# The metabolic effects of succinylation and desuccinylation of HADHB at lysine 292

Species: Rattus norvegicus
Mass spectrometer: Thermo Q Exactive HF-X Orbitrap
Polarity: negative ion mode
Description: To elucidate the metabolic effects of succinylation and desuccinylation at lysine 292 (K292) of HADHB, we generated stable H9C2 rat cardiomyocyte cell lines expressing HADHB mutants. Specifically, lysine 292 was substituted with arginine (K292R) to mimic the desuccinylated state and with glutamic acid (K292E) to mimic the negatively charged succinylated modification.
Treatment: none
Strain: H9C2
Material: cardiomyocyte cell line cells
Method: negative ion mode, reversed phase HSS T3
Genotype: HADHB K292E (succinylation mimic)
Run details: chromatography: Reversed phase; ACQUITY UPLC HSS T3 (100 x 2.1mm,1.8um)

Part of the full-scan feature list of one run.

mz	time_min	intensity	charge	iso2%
179.0341	5.19	8.7e5	-	-
243.1570	5.19	8.4e5	-	-
342.1002	5.19	7.8e5	-	-
243.1612	5.19	7.7e5	-	-
358.1160	5.19	7.4e5	-	-
417.2117	5.19	5.3e5	-	-
235.1329	5.19	4.7e5	-	-
144.0291	5.19	4.6e5	-	-
94.0286	5.19	4.4e5	-	-
223.0968	5.19	4.3e5	-	-
161.0374	5.19	4.0e5	-	-
136.0334	5.19	3.8e5	-	-
173.1169	5.20	5.0e6	1	-
247.0972	5.20	9.5e5	-	-
314.1972	5.20	6.9e5	-	-
273.1708	5.20	4.5e5	-	-
126.0653	5.20	4.1e5	-	-
201.1482	5.21	3.2e6	-	-
283.1546	5.21	8.5e5	-	-
157.0495	5.21	7.9e5	-	-
638.1876	5.21	5.5e5	-	-
112.9982	5.23	7.3e5	-	-
271.1542	5.23	5.6e5	-	-
269.1756	5.23	4.4e5	-	-
450.1720	5.24	1.8e6	-	-
401.0859	5.24	1.5e6	-	-
309.1006	5.24	5.8e5	-	-
271.1180	5.24	5.2e5	-	-
221.1179	5.24	5.2e5	-	-
244.1006	5.25	1.1e6	-	-
219.0657	5.25	6.3e5	-	-
108.9009	5.25	4.8e5	-	-
306.1703	5.25	4.7e5	-	-
112.0391	5.25	4.1e5	-	-
255.0548	5.26	1.3e6	-	-
225.0248	5.26	1.1e6	-	-
716.2678	5.26	6.7e5	-	-
284.1861	5.26	6.3e5	-	-
183.1383	5.26	6.3e5	-	-
194.9876	5.26	4.7e5	-	-
241.0378	5.26	4.4e5	-	-
155.0340	5.26	3.7e5	-	-
292.1591	5.28	2.5e6	-	-
224.0279	5.28	2.1e6	-	-
165.0546	5.28	1.4e6	-	-
241.1079	5.28	1.1e6	-	-
166.0863	5.28	7.5e5	-	-
376.1768	5.28	6.3e5	-	-
103.0025	5.28	4.4e5	-	-
96.9758	5.28	4.2e5	-	-
146.9819	5.28	4.0e5	-	-
329.2326	5.29	2.7e6	1	-
267.1602	5.29	1.8e6	-	-
207.1025	5.29	5.5e5	-	-
255.8218	5.29	5.1e5	-	-
132.0293	5.29	4.0e5	-	-
132.8991	5.29	3.7e5	-	-
556.2158	5.30	4.0e6	-	-
231.0637	5.30	2.4e6	-	-
290.1963	5.30	2.0e6	-	-
171.9795	5.30	1.7e6	-	-
338.1782	5.30	8.6e5	-	-
279.2321	5.30	6.0e5	-	-
207.0191	5.30	5.3e5	-	-
173.9771	5.30	5.1e5	-	-
344.1886	5.30	4.9e5	-	-
170.0446	5.30	4.5e5	-	-
280.9815	5.30	3.7e5	-	-
197.8076	5.31	2.0e6	-	-
301.0049	5.31	9.0e5	-	-
329.0692	5.31	8.9e5	-	-
87.0440	5.31	8.2e5	-	-
207.0657	5.31	5.9e5	-	-
459.2414	5.31	4.9e5	-	-
237.1126	5.31	4.8e5	-	-
845.6079	5.31	4.4e5	-	-
169.0496	5.31	4.2e5	-	-
195.8100	5.33	1.8e6	-	-
191.0707	5.33	4.6e5	-	-
193.0856	5.33	4.2e5	-	-
169.8331	5.33	3.9e5	-	-
526.2228	5.34	4.8e6	1	-
187.1335	5.34	2.8e6	-	-
251.0940	5.34	1.6e6	-	-
423.2644	5.34	1.4e6	1	-
159.0445	5.34	8.6e5	-	-
426.1584	5.34	7.8e5	-	-
102.0186	5.34	6.8e5	-	-
443.1693	5.34	4.8e5	-	-
126.9037	5.34	4.8e5	-	-
648.2571	5.34	3.9e5	-	-
283.4533	5.34	3.9e5	-	-
235.1440	5.35	1.8e6	-	-
245.0789	5.35	1.2e6	-	-
265.1075	5.35	9.8e5	-	-
127.1118	5.35	8.1e5	-	-
297.2424	5.35	8.1e5	-	-
522.1966	5.36	4.4e6	1	-
207.1377	5.36	1.9e6	-	-
239.1286	5.36	1.9e6	-	-
210.9302	5.36	1.0e6	-	-
281.1390	5.36	7.1e5	-	-
212.9271	5.36	7.0e5	-	-
168.0291	5.36	4.9e5	-	-
184.0609	5.36	4.6e5	-	-
285.1703	5.36	4.1e5	-	-
180.0659	5.36	4.0e5	-	-
159.8930	5.36	3.7e5	-	-
244.1366	5.38	4.0e6	1	-
488.2441	5.38	1.0e6	-	-
261.1134	5.38	9.0e5	-	-
179.0700	5.38	8.2e5	-	-
160.9553	5.38	6.8e5	-	-
218.9613	5.38	6.4e5	-	-
146.0236	5.38	3.8e5	-	-
254.1760	5.39	3.7e6	1	-
304.1549	5.39	2.3e6	-	-
215.1069	5.39	9.0e5	-	-
378.9927	5.39	7.1e5	-	-
233.1174	5.39	5.0e5	-	-
220.9582	5.39	4.9e5	-	-
764.5306	5.39	4.4e5	-	-
217.1436	5.39	4.2e5	-	-
265.1441	5.40	5.3e6	1	-
338.0475	5.40	3.2e6	1	-
298.9933	5.40	3.2e6	1	-
272.0888	5.40	2.1e6	-	-
209.0844	5.40	1.3e6	-	-
257.1384	5.40	6.8e5	-	-
195.1382	5.40	4.7e5	-	-
141.0702	5.40	4.5e5	-	-
83.0351	5.40	4.0e5	-	-
163.1113	5.40	3.9e5	-	-
556.2160	5.41	5.0e6	1	-
818.5860	5.41	2.2e6	-	-
316.9778	5.41	4.6e5	-	-
269.1401	5.43	1.8e6	-	-
277.1445	5.43	6.2e5	-	-
179.1071	5.43	4.8e5	-	-
431.2277	5.44	1.1e6	-	-
255.0538	5.44	5.9e5	-	-
118.0397	5.44	4.0e5	-	-
135.0804	5.45	3.6e6	-	-
236.9698	5.45	2.0e6	-	-
320.1857	5.45	9.4e5	-	-
297.1705	5.45	6.3e5	-	-
152.0016	5.45	6.1e5	-	-
489.2125	5.45	5.9e5	-	-
498.2617	5.45	4.2e5	-	-
132.0294	5.45	3.9e5	-	-
788.5355	5.45	3.9e5	-	-
285.1264	5.46	2.3e6	1	-
234.1118	5.46	1.1e6	-	-
443.1694	5.46	9.3e5	-	-
177.9118	5.46	7.2e5	-	-
133.0130	5.46	6.5e5	-	-
180.9887	5.46	5.3e5	-	-
257.8189	5.46	4.3e5	-	-
570.2847	5.46	4.2e5	-	-
283.2826	5.46	4.0e5	-	-
447.2806	5.48	4.8e6	1	39
471.3251	5.48	2.6e6	-	-
509.2841	5.48	2.5e6	1	-
197.1538	5.48	2.3e6	-	-
493.3097	5.48	1.6e6	1	-
410.2992	5.48	8.3e5	-	-
324.2179	5.48	5.2e5	-	-
778.5641	5.48	4.1e5	-	-
194.9876	5.48	3.8e5	-	-
590.2013	5.49	3.5e6	1	16
345.0467	5.49	1.5e6	-	-
209.1179	5.49	1.4e6	-	-
764.5419	5.49	7.3e5	-	-
843.5921	5.49	5.9e5	-	-
173.1170	5.50	4.4e6	1	-
263.1284	5.50	2.2e6	-	-
143.0490	5.50	1.3e6	-	-
180.0296	5.50	7.0e5	-	-
253.2171	5.50	6.6e5	-	-
119.0379	5.50	6.6e5	-	-
214.1432	5.50	4.4e5	-	-
436.2808	5.50	3.8e5	-	-
165.0910	5.51	1.3e6	-	-
144.9905	5.51	5.7e5	-	-
602.3125	5.51	4.7e5	-	-
299.1856	5.51	4.0e5	-	-
155.1066	5.53	1.9e6	-	-
211.0964	5.53	9.8e5	-	-
167.1064	5.53	4.9e5	-	-
188.1365	5.53	4.0e5	-	-
223.0177	5.54	5.0e5	-	-
405.1038	5.54	3.8e5	-	-
291.1230	5.55	4.3e6	1	-
297.0884	5.55	2.1e6	-	-
588.1887	5.55	1.9e6	-	-
125.0233	5.55	1.9e6	-	-
301.1648	5.55	1.4e6	-	-
343.1150	5.55	1.1e6	-	-
199.1118	5.55	8.9e5	-	-
393.0431	5.55	4.7e5	-	-
